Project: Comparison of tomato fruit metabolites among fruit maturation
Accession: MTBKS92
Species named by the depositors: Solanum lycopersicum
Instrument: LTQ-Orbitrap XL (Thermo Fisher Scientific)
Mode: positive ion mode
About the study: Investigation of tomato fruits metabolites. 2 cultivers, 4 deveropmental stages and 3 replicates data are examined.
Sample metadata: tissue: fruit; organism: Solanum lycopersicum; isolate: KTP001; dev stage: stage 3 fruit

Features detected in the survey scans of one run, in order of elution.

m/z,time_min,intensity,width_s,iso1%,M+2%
578.037,1.50,7.3e4,14,-,-
578.183,1.50,6.0e4,17,-,-
206.102,1.52,1.9e5,8,-,-
130.086,1.52,1.5e5,8,-,-
327.023,1.52,1.5e5,8,-,-
307.186,1.52,9.7e4,6,-,-
578.189,1.52,8.3e4,7,-,-
392.288,1.52,5.7e4,12,-,-
262.998,1.52,5.5e4,33,-,-
395.067,1.52,4.2e4,19,-,-
332.207,1.52,3.4e4,16,-,-
276.108,1.54,2.3e5,9,-,-
312.165,1.54,1.1e5,12,-,-
474.218,1.54,1.0e5,13,-,-
198.475,1.54,4.2e4,14,-,-
577.889,1.54,4.1e4,10,-,-
457.089,1.54,3.7e4,12,-,-
199.271,1.56,1.3e5,8,-,-
362.086,1.56,9.5e4,6,-,-
332.074,1.56,6.5e4,7,-,-
278.087,1.56,5.3e4,6,-,-
237.087,1.56,4.1e4,36,-,-
186.076,1.56,4.0e4,30,-,-
194.085,1.56,3.7e4,9,-,-
314.092,1.58,9.6e4,8,-,-
139.050,1.58,7.9e4,9,-,-
166.072,1.60,1.5e5,8,-,-
328.125,1.60,1.3e5,9,-,-
577.951,1.60,5.5e4,10,-,-
268.096,1.60,4.9e4,8,-,-
411.045,1.60,3.5e4,34,-,-
269.101,1.62,1.8e5,8,-,-
339.155,1.62,1.8e5,8,-,-
241.155,1.64,1.5e5,31,-,-
397.056,1.64,6.9e4,33,-,-
378.081,1.67,4.5e4,13,-,-
136.508,1.67,3.6e4,35,-,-
203.139,1.67,3.4e4,18,-,-
219.027,1.69,8.7e4,45,-,-
327.034,1.69,8.2e4,10,-,-
189.123,1.69,6.1e4,20,-,-
267.097,1.69,4.3e4,10,-,-
578.227,1.69,3.7e4,35,-,-
119.090,1.69,3.5e4,34,-,-
253.128,1.72,5.2e4,14,-,-
578.335,1.72,4.5e4,6,-,-
578.088,1.72,3.5e4,13,-,-
195.088,1.74,2.7e5,37,-,-
229.155,1.74,8.4e4,11,-,-
199.266,1.74,6.4e4,10,-,-
151.039,1.74,4.5e4,11,-,-
322.107,1.76,7.9e4,10,-,-
205.028,1.76,6.2e4,10,-,-
305.063,1.76,4.5e4,10,-,-
591.108,1.76,4.4e4,31,-,-
282.021,1.76,4.3e4,28,-,-
215.128,1.76,3.9e4,51,-,-
110.060,1.76,3.8e4,50,-,-
284.018,1.76,3.6e4,63,-,-
107.070,1.76,3.6e4,63,-,-
267.107,1.79,7.5e4,10,-,-
567.191,1.79,5.1e4,7,-,-
105.055,1.79,4.7e4,11,-,-
137.046,1.79,4.6e4,10,-,-
383.145,1.79,4.6e4,11,-,-
578.105,1.79,4.1e4,27,-,-
200.044,1.81,9.5e4,45,-,-
327.028,1.81,5.0e4,11,-,-
578.066,1.81,3.7e4,8,-,-
285.096,1.81,3.7e4,14,-,-
322.055,1.83,1.2e5,13,-,-
578.040,1.83,4.9e4,16,-,-
153.054,1.83,3.7e4,10,-,-
385.092,1.85,6.9e4,51,-,-
151.061,1.85,4.6e4,10,-,-
577.915,1.85,4.2e4,6,-,-
315.048,1.88,8.7e4,15,-,-
206.102,1.88,6.4e4,12,-,-
810.917,1.88,4.9e4,49,-,-
126.066,1.88,3.6e4,10,-,-
577.964,1.88,3.6e4,10,-,-
277.092,1.90,2.8e5,12,19,-
115.039,1.90,2.7e5,15,5,-
251.034,1.90,8.7e4,58,-,-
199.272,1.90,7.6e4,8,-,-
219.134,1.90,3.8e4,18,-,-
298.150,1.93,9.9e4,15,-,-
240.134,1.93,8.0e4,13,-,-
182.129,1.93,4.7e4,16,-,-
319.079,1.93,4.3e4,13,-,-
325.113,1.95,2.8e5,17,10,-
181.086,1.95,1.0e5,14,-,-
174.076,1.95,8.6e4,13,-,-
273.073,1.95,6.2e4,12,-,-
348.129,1.95,4.8e4,16,-,-
578.351,1.95,4.7e4,17,-,-
249.046,1.95,3.8e4,19,-,-
379.160,1.95,3.4e4,20,-,-
199.097,1.98,2.3e5,14,13,-
217.107,1.98,1.6e5,14,11,-
473.106,1.98,7.6e4,14,26,-
578.308,1.98,4.7e4,11,-,-
156.077,1.98,4.1e4,15,-,-
578.338,1.98,3.8e4,9,-,-
135.065,2.01,7.2e4,21,-,-
212.092,2.01,7.0e4,62,-,-
163.075,2.01,5.1e4,15,-,-
199.270,2.03,7.1e4,27,-,-
335.074,2.03,5.1e4,21,-,-
297.118,2.06,1.2e5,15,15,-
314.145,2.08,1.6e5,18,-,-
380.149,2.08,7.0e4,23,-,-
166.050,2.08,4.0e4,14,-,-
137.096,2.11,4.2e4,43,-,-
110.009,2.11,3.8e4,43,-,-
578.331,2.14,5.2e4,12,-,-
259.129,2.14,4.7e4,20,-,-
590.231,2.14,4.5e4,18,-,-
578.359,2.14,4.1e4,16,-,-
578.393,2.14,4.0e4,19,-,-
171.029,2.14,3.7e4,17,-,-
189.039,2.16,2.7e5,18,-,-
245.006,2.16,1.7e5,19,12,7
327.055,2.16,5.8e4,10,-,-
578.316,2.16,4.5e4,14,-,-
130.526,2.19,1.2e5,48,-,-
139.531,2.19,6.5e4,15,-,-
151.075,2.19,3.7e4,24,-,-
229.032,2.19,3.7e4,22,-,-
277.014,2.19,3.5e4,21,-,-
161.045,2.21,1.7e5,17,-,-
247.129,2.21,4.6e4,10,-,-
143.034,2.23,1.9e5,19,7,-
175.024,2.23,7.7e4,18,-,-
538.127,2.26,2.6e5,17,21,-
154.050,2.26,3.9e4,18,-,-
383.145,2.26,3.5e4,10,-,-
204.123,2.28,3.9e4,56,-,-
265.023,2.30,6.2e4,45,-,-
122.537,2.30,4.0e4,12,-,-
149.023,2.30,3.7e4,50,-,-
119.107,2.30,3.5e4,90,-,-
280.995,2.32,6.0e4,51,-,-
578.190,2.32,4.2e4,30,-,-
233.024,2.32,3.9e4,21,-,-
286.092,2.35,1.5e5,13,14,-
327.022,2.35,6.7e4,5,-,-
190.107,2.37,8.0e4,12,-,-
149.060,2.39,2.9e5,5,-,-
178.106,2.39,1.5e5,17,-,-
327.030,2.39,9.0e4,4,-,-
578.262,2.39,4.2e4,13,-,-
103.054,2.43,1.9e5,5,-,-
578.364,2.43,5.2e4,16,-,-
578.437,2.43,5.2e4,6,-,-
167.083,2.45,1.6e5,6,-,-
199.272,2.45,1.3e5,19,-,-
166.106,2.47,1.3e5,10,-,-
327.046,2.47,1.1e5,7,-,-
166.065,2.47,1.0e5,11,-,-
578.145,2.47,7.4e4,5,-,-
166.109,2.47,7.3e4,17,-,-
120.092,2.47,5.8e4,13,-,-
166.117,2.47,4.8e4,13,-,-
120.068,2.47,4.6e4,12,-,-
199.191,2.47,3.9e4,24,-,-
166.079,2.49,2.3e5,17,-,-
166.100,2.49,1.6e5,9,-,-
166.072,2.49,1.2e5,13,-,-
166.067,2.49,1.0e5,9,-,-
327.040,2.49,8.4e4,8,-,-
120.073,2.49,6.8e4,13,-,-
120.071,2.49,6.7e4,13,-,-
185.165,2.49,6.1e4,18,-,-
578.125,2.49,5.7e4,15,-,-
578.208,2.49,4.9e4,18,-,-
120.069,2.49,4.5e4,7,-,-
578.061,2.49,4.3e4,15,-,-
120.078,2.51,2.2e5,10,-,-
148.076,2.51,2.0e5,15,-,-
190.107,2.51,8.2e4,18,-,-
578.250,2.51,6.7e4,18,-,-
346.150,2.51,6.3e4,20,-,-
107.049,2.51,5.2e4,16,-,-
250.039,2.51,4.4e4,15,-,-
190.024,2.51,4.1e4,18,-,-
165.590,2.51,3.5e4,13,-,-
266.011,2.51,3.5e4,15,-,-
331.165,2.53,2.1e5,13,-,-
199.273,2.53,1.3e5,12,-,-
190.063,2.53,8.3e4,21,-,-
190.072,2.53,7.4e4,24,-,-
578.099,2.53,7.0e4,13,-,-
578.179,2.53,6.4e4,10,-,-
578.199,2.53,6.2e4,20,-,-
578.074,2.53,6.1e4,12,101,-
190.078,2.53,5.9e4,25,-,-
578.050,2.53,5.4e4,15,-,-
550.163,2.53,5.0e4,5,-,-
578.316,2.53,4.8e4,10,-,-
